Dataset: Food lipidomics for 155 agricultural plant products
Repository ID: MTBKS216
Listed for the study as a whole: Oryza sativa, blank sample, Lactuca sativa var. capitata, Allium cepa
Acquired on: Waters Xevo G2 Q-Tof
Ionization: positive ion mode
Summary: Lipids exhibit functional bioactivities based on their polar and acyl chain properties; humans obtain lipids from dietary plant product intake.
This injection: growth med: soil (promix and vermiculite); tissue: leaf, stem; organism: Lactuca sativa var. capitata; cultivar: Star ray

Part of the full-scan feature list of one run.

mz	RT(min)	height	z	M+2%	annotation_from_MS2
203.055	0.23	2.2e3	-	-
600.208	0.26	2.9e3	-	-
219.029	0.28	3.2e3	-	-
259.023	0.29	1.7e3	1	-
291.049	0.30	4.0e3	-	-
381.081	0.31	1.8e3	1	-
411.109	0.31	1.5e3	-	-
415.172	0.32	3.2e3	-	-
621.138	0.32	2.1e3	1	-
202.124	0.33	6.9e3	1	-
197.120	0.34	2.1e3	-	-
225.150	0.37	2.0e3	-	-
199.134	0.46	3.4e3	-	-
181.123	0.48	3.9e3	1	-
193.124	0.54	2.5e3	-	-
225.199	0.63	1.9e3	-	-
181.123	0.70	1.9e3	-	-
213.149	0.71	2.5e3	-	-
227.064	0.77	1.8e3	-	-
268.192	0.80	1.8e3	-	-
267.186	0.80	4.3e3	-	-
269.201	0.80	1.7e3	-	-
288.290	0.81	2.2e3	-	-
293.212	0.87	2.5e3	1	-
227.165	0.89	6.7e3	-	-
181.123	0.90	3.0e3	1	-
435.294	0.95	1.8e3	-	-
452.321	0.96	1.1e4	1	-	C22H46NO8+
599.409	1.15	2.3e3	1	-
279.161	1.27	1.2e4	1	-	C16H23O4+
209.083	1.29	5.8e3	-	-
265.145	1.29	5.6e3	1	5
316.284	1.29	4.6e3	1	5
167.036	1.29	2.6e3	1	-
149.025	1.30	3.9e4	1	-
205.088	1.30	9.9e3	1	-
281.167	1.32	5.6e3	-	-
191.073	1.32	2.7e3	1	-
518.325	1.40	2.4e3	1	-
999.556	1.41	2.0e3	2	-
999.805	1.42	3.1e3	-	-
318.301	1.50	4.4e3	-	-
354.273	1.50	2.3e3	-	-
409.274	1.51	6.3e3	1	-
497.311	1.52	2.4e3	1	-
532.349	1.59	6.0e3	1	-
583.414	1.59	3.1e3	1	-
353.269	1.59	1.1e4	-	-
537.305	1.59	4.1e3	1	-
521.341	1.60	1.8e3	-	-
261.222	1.61	1.6e3	-	-
520.340	1.70	7.8e3	-	-
409.274	1.71	3.0e3	1	-
618.430	1.71	2.3e3	-	-
601.426	1.77	1.8e3	-	-
505.326	1.78	6.2e3	1	-
504.324	1.79	2.0e4	1	5
487.298	1.79	1.1e4	-	-
545.356	1.79	2.8e3	-	-
546.369	1.79	1.9e3	-	-
547.360	1.79	1.8e3	-	-
545.349	1.80	3.4e3	-	-
488.294	1.80	2.5e3	1	-
518.337	1.80	1.7e3	-	-
488.307	1.81	2.5e3	-	-
228.233	1.82	4.8e3	1	-
996.308	1.83	1.2e4	-	-
995.806	1.84	2.3e4	1	-
995.556	1.84	2.0e4	2	-
995.306	1.84	8.5e3	-	-
1326.739	1.84	2.3e3	3	-
618.426	1.88	2.4e3	-	-
618.419	1.90	2.1e3	-	-
497.342	1.90	2.2e3	1	-
496.339	1.92	7.9e3	-	-
1321.741	1.95	5.5e3	3	-
991.809	1.96	1.7e4	2	-
991.557	1.96	1.4e4	2	-
1321.418	1.96	3.1e3	3	-
991.305	1.97	6.5e3	-	-
393.281	1.97	3.2e3	1	-
995.311	1.97	1.6e3	-	-
384.310	1.98	3.6e3	1	-
353.268	1.99	8.9e3	1	-
370.296	1.99	1.8e3	-	-
297.206	1.99	1.6e3	-	-
375.265	1.99	8.0e3	1	-
261.221	1.99	3.6e3	-	-
619.434	2.03	1.2e4	-	-
618.428	2.03	1.1e4	-	-
686.440	2.05	1.6e3	-	-
686.451	2.06	1.6e3	-	-
259.205	2.08	1.7e3	-	-
336.325	2.09	6.5e3	1	-
259.208	2.09	1.6e3	-	-
285.222	2.10	1.9e3	1	-
228.195	2.10	1.6e3	-	-
770.465	2.11	1.5e3	-	-
352.317	2.14	3.7e3	1	-
383.314	2.15	1.0e4	-	-
